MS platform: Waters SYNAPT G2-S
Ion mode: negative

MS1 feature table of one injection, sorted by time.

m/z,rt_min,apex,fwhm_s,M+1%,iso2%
256.910,5.56,4.4e2,67,-,-
529.794,5.56,3.3e2,12,-,-
358.936,5.56,2.6e2,48,-,-
323.220,5.56,2.5e2,28,-,-
300.902,5.56,2.4e2,49,-,-
528.860,5.58,4.7e2,13,-,-
352.917,5.58,4.6e2,6,-,-
308.916,5.58,2.8e2,45,-,-
214.911,5.58,2.3e2,7,-,-
502.907,5.58,1.9e2,11,-,-
178.933,5.59,6.2e2,68,-,-
670.808,5.59,2.6e2,13,-,-
488.893,5.59,2.0e2,21,-,-
314.909,5.61,5.7e2,21,-,-
592.874,5.61,5.7e2,32,-,-
240.910,5.61,5.6e2,24,-,-
476.166,5.61,3.7e2,23,-,-
276.948,5.61,2.6e2,16,-,-
239.871,5.61,2.1e2,22,-,-
223.098,5.61,1.9e2,10,-,-
254.921,5.63,4.3e2,18,-,-
398.897,5.63,3.9e2,9,-,-
550.845,5.63,3.4e2,7,-,-
578.873,5.63,2.4e2,12,-,-
394.894,5.63,2.1e2,6,-,-
692.835,5.63,2.0e2,13,-,-
244.884,5.64,5.6e2,12,-,-
508.875,5.64,3.7e2,27,-,-
250.963,5.64,3.1e2,19,-,-
324.897,5.64,3.0e2,7,-,-
460.873,5.64,2.9e2,26,-,-
262.927,5.64,2.9e2,27,-,-
159.102,5.64,2.1e2,8,-,-
626.873,5.64,2.0e2,13,-,-
664.832,5.66,2.7e2,12,-,-
160.923,5.68,3.7e2,7,-,-
580.841,5.68,3.5e2,13,-,-
216.944,5.68,3.2e2,18,-,-
376.904,5.68,2.9e2,20,-,-
166.924,5.68,2.0e2,62,-,-
596.846,5.71,3.7e2,36,-,-
329.873,5.71,3.6e2,14,-,-
317.879,5.71,3.3e2,41,-,-
297.900,5.71,2.4e2,32,-,-
620.853,5.71,2.1e2,25,-,-
510.881,5.72,3.4e2,9,-,-
420.906,5.72,3.4e2,23,-,-
258.914,5.72,2.5e2,13,-,-
468.895,5.72,2.3e2,31,-,-
676.825,5.72,2.2e2,10,-,-
322.892,5.72,2.2e2,23,-,-
240.930,5.74,3.3e2,29,-,-
385.938,5.74,3.1e2,54,-,-
686.812,5.74,2.8e2,22,-,-
344.875,5.74,2.5e2,40,-,-
284.267,5.74,2.4e2,10,-,-
326.904,5.76,3.4e2,13,-,-
314.905,5.78,3.4e2,18,-,-
221.081,5.78,3.4e2,49,-,-
176.960,5.78,3.3e2,42,-,-
644.848,5.78,2.6e2,22,-,-
324.861,5.78,2.6e2,14,-,-
322.902,5.78,2.6e2,16,-,-
195.909,5.78,2.6e2,10,-,-
214.912,5.78,2.3e2,10,-,-
394.891,5.78,2.3e2,7,-,-
249.963,5.79,5.6e2,15,-,-
618.826,5.79,3.2e2,20,-,-
360.974,5.79,3.0e2,21,-,-
159.893,5.79,2.4e2,34,-,-
292.890,5.79,2.2e2,25,-,-
354.925,5.81,3.0e2,32,-,-
308.892,5.81,2.6e2,18,-,-
392.850,5.81,2.2e2,26,-,-
195.913,5.83,3.6e2,25,-,-
284.931,5.83,3.6e2,24,-,-
347.134,5.83,3.0e2,8,-,-
225.074,5.83,2.8e2,15,-,-
184.876,5.83,2.0e2,14,-,-
466.887,5.84,5.0e2,32,-,-
372.898,5.84,2.9e2,13,-,-
157.087,5.86,4.6e2,10,-,-
293.102,5.86,3.0e2,20,-,-
238.870,5.86,2.8e2,34,-,-
244.879,5.86,2.3e2,17,-,-
232.915,5.86,2.2e2,17,-,-
317.951,5.89,4.7e2,19,-,-
254.907,5.89,3.9e2,22,-,-
176.929,5.89,3.4e2,33,-,-
292.986,5.89,3.2e2,16,-,-
802.554,5.89,2.7e2,5,-,-
167.918,5.89,2.6e2,63,-,-
519.869,5.89,2.1e2,16,-,-
341.863,5.89,2.1e2,6,-,-
586.860,5.91,7.4e2,8,-,-
279.858,5.91,2.6e2,11,-,-
529.788,5.91,2.4e2,35,-,-
93.035,5.91,2.1e2,38,-,-
175.959,5.92,6.8e2,24,-,-
240.913,5.92,4.8e2,7,-,-
351.250,5.92,2.6e2,37,-,-
311.934,5.92,2.5e2,17,-,-
416.896,5.92,2.3e2,9,-,-
760.819,5.92,2.1e2,21,-,-
407.846,5.94,3.0e2,10,-,-
292.889,5.94,3.0e2,21,-,-
512.858,5.94,2.9e2,11,-,-
594.230,5.94,2.3e2,19,-,-
544.824,5.94,2.1e2,16,-,-
137.024,5.96,4.6e2,43,-,-
670.814,5.96,3.2e2,12,-,-
150.938,5.96,2.8e2,25,-,-
136.935,5.96,2.3e2,16,-,-
482.852,5.96,2.1e2,12,-,-
276.949,5.96,2.0e2,15,-,-
160.923,5.98,2.9e2,47,-,-
324.897,5.98,2.6e2,13,-,-
494.910,5.98,2.6e2,52,-,-
536.882,5.98,2.2e2,30,-,-
466.854,5.99,4.0e2,10,-,-
602.861,5.99,3.0e2,12,-,-
626.872,5.99,2.0e2,13,-,-
792.861,5.99,2.0e2,12,-,-
528.858,6.01,3.0e2,20,-,-
430.838,6.01,3.0e2,34,-,-
254.918,6.03,3.4e2,9,-,-
580.834,6.03,2.6e2,9,-,-
488.167,6.03,2.5e2,20,-,-
322.897,6.03,2.5e2,14,-,-
228.893,6.03,2.4e2,15,-,-
686.816,6.03,2.3e2,7,-,-
300.912,6.03,1.9e2,10,-,-
434.917,6.04,5.2e2,14,-,-
244.887,6.04,4.6e2,14,-,-
199.097,6.04,4.3e2,7,-,-
722.827,6.04,3.7e2,14,-,-
251.093,6.04,3.3e2,10,-,-
602.830,6.04,3.3e2,27,-,-
243.947,6.04,2.8e2,22,-,-
207.103,6.04,2.4e2,19,-,-
480.849,6.04,2.4e2,13,-,-
407.849,6.07,3.0e2,49,-,-
724.878,6.07,2.4e2,11,-,-
558.886,6.07,2.3e2,30,-,-
589.899,6.07,2.0e2,25,-,-
533.834,6.07,2.0e2,7,-,-
374.905,6.09,4.6e2,56,-,-
237.113,6.09,3.7e2,5,-,-
317.879,6.09,2.8e2,19,-,-
216.944,6.09,2.3e2,34,-,-
226.965,6.09,2.2e2,11,-,-
261.134,6.11,4.2e2,4,-,-
209.095,6.11,2.9e2,5,-,-
209.081,6.11,2.4e2,19,-,-
507.808,6.11,2.3e2,11,-,-
596.247,6.11,2.0e2,9,-,-
426.923,6.12,4.5e2,21,-,-
502.904,6.12,3.2e2,20,-,-
181.086,6.12,2.5e2,17,-,-
162.956,6.12,2.0e2,37,-,-
618.828,6.14,3.3e2,38,-,-
465.188,6.14,3.1e2,4,-,-
394.889,6.14,3.0e2,27,-,-
160.893,6.14,2.8e2,54,-,-
183.104,6.14,2.0e2,7,-,-
524.297,6.16,4.7e2,18,-,-
322.891,6.16,2.7e2,8,-,-
724.864,6.16,2.6e2,10,-,-
435.855,6.16,2.6e2,19,-,-
324.992,6.18,1.1e3,4,-,-
392.979,6.18,7.2e2,5,-,-
318.975,6.18,6.0e2,4,-,-
190.929,6.18,4.5e2,14,-,-
528.950,6.18,3.4e2,4,-,-
162.968,6.18,3.1e2,58,-,-
170.944,6.18,3.0e2,34,-,-
192.083,6.18,2.8e2,21,-,-
250.987,6.19,1.3e3,5,-,-
654.844,6.19,5.9e2,31,-,-
308.099,6.19,5.6e2,28,-,-
490.180,6.19,2.1e2,11,-,-
686.814,6.19,2.1e2,9,-,-
592.869,6.21,3.8e2,9,-,-
284.931,6.21,3.0e2,53,-,-
546.277,6.21,2.1e2,10,-,-
166.924,6.21,2.0e2,4,-,-
160.040,6.23,5.0e2,8,-,-
320.925,6.23,2.6e2,12,-,-
796.833,6.23,2.4e2,51,-,-
358.934,6.23,2.1e2,8,-,-
353.158,6.23,2.0e2,10,-,-
451.886,6.26,2.0e2,10,-,-
235.097,6.26,1.9e2,9,-,-
281.139,6.27,3.8e2,7,-,-
222.961,6.27,3.2e2,59,-,-
300.907,6.27,2.8e2,11,-,-
442.890,6.27,2.7e2,21,-,-
416.895,6.27,2.4e2,31,-,-
329.873,6.27,2.3e2,15,-,-
311.934,6.27,2.2e2,6,-,-
